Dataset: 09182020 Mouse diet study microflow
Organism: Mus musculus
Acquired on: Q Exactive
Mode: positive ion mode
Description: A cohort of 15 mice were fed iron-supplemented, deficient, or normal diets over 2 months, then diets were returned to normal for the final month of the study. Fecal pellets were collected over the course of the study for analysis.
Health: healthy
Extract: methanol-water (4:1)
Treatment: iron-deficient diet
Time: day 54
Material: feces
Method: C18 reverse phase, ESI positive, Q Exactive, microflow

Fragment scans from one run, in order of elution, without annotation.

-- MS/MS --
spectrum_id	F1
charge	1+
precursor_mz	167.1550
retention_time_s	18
m/z intensidad
121.084 100
84.960 97
167.154 31
126.022 24
102.971 17
120.081 14
143.997 6
120.981 6
125.986 5
104.058 4
132.053 3
108.012 3

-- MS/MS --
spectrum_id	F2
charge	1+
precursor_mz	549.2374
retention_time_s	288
m/z intensidad
426.185 100
444.196 98
442.180 34
396.177 28
408.176 26
462.209 25
472.190 23
414.185 15
412.172 15
411.163 15
394.159 13
424.169 12
342.128 12
398.190 11
393.150 11
370.159 10
508.213 10
480.217 10
440.162 9
460.192 9
457.168 7
422.151 7
406.162 7
382.161 7
444.134 7
397.144 6
490.203 6
454.180 5
409.147 5
458.177 5
95.086 4
410.155 4
307.113 4
260.089 4
380.139 4
199.149 4

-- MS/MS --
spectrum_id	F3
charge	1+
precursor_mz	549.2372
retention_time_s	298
m/z intensidad
462.207 100
444.197 88
426.186 81
442.181 48
490.201 38
408.176 23
429.172 22
415.321 21
472.190 20
508.222 18
396.176 16
476.182 16
414.184 14
397.311 14
412.169 13
440.162 13
411.163 13
458.172 12
433.335 9
159.117 9
400.168 9
388.170 9
480.221 9
424.171 9
119.085 8
447.185 8
360.172 8
368.138 8
391.156 8
253.195 8
422.160 7
344.143 7
96.910 6
80.888 6

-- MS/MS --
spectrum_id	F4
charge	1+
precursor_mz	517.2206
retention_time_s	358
m/z intensidad
142.939 100
517.223 17

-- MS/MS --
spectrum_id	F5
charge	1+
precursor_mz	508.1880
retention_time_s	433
m/z intensidad
299.062 100
223.064 97
297.082 35
355.070 33
225.043 26
281.051 20
165.091 19
167.056 19
149.045 17
371.100 17
285.010 12
141.018 11
91.058 8
429.087 7
283.030 6
227.022 6
359.027 6
427.354 4
132.130 3

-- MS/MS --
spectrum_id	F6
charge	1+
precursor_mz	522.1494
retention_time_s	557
m/z intensidad
299.062 100
167.055 21
149.045 17
281.051 16
344.976 12
91.058 9
415.037 9
283.030 7
239.095 7
359.028 6
221.084 4

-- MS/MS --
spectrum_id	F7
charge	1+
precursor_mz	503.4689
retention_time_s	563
m/z intensidad
430.381 100
165.091 37
164.083 22
205.122 6

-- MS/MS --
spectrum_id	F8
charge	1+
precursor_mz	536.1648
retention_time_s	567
m/z intensidad
299.062 100
167.055 24
149.045 21
281.051 17
344.976 14
91.058 11
415.036 11
239.095 7
283.030 7
359.028 7
223.063 5
225.043 5
503.108 4
221.084 4

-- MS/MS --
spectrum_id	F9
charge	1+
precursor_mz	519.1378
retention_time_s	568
m/z intensidad
299.062 100
167.055 30
149.045 25
344.976 18
281.051 16
91.058 15
283.031 11
415.037 10
359.029 8
239.095 7
225.043 6
223.063 4
221.085 3

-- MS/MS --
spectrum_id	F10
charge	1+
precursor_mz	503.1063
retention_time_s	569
m/z intensidad
299.062 100
167.055 51
149.045 32
344.977 27
415.037 17
91.058 16
281.051 15
239.095 14
283.030 12
359.028 11
430.379 9
221.084 7

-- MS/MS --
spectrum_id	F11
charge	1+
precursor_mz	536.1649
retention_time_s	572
m/z intensidad
299.062 100
167.055 23
149.045 19
281.051 18
344.976 14
415.037 12
91.058 9
359.028 8
239.095 7
283.030 6
503.108 5
223.064 5
225.043 4
221.084 4

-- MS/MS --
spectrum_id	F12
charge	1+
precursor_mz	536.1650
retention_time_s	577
m/z intensidad
299.062 100
167.055 22
149.045 19
281.051 17
344.976 13
415.037 12
91.058 8
239.094 7
359.028 7
283.030 6
225.043 5
223.064 5
503.104 4
221.085 3

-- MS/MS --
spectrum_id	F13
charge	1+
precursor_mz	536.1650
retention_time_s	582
m/z intensidad
299.062 100
167.056 22
149.045 19
281.051 18
415.036 13
344.977 11
91.058 11
239.096 8
359.028 7
283.031 6
223.064 5
221.084 5
495.379 4
503.105 4

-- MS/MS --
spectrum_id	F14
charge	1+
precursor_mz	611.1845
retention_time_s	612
m/z intensidad
356.070 100
355.070 74
91.058 56
285.009 45
239.095 39
286.010 34
299.062 32
300.062 29
240.096 24
221.084 19
167.055 18
149.045 14
268.978 13
419.996 11
269.978 10
222.085 10
374.082 9
168.055 8
373.081 7
416.037 7
345.976 7
114.074 6
418.995 6
281.051 6
303.019 6
344.977 5
225.042 5
304.020 5
611.184 5
282.052 5
92.057 5
283.031 3

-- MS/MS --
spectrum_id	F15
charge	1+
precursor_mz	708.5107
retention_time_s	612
m/z intensidad
495.266 100
607.391 72
663.454 61
551.329 57
439.202 49
383.140 27
327.077 13
666.285 4
262.010 3
317.359 3
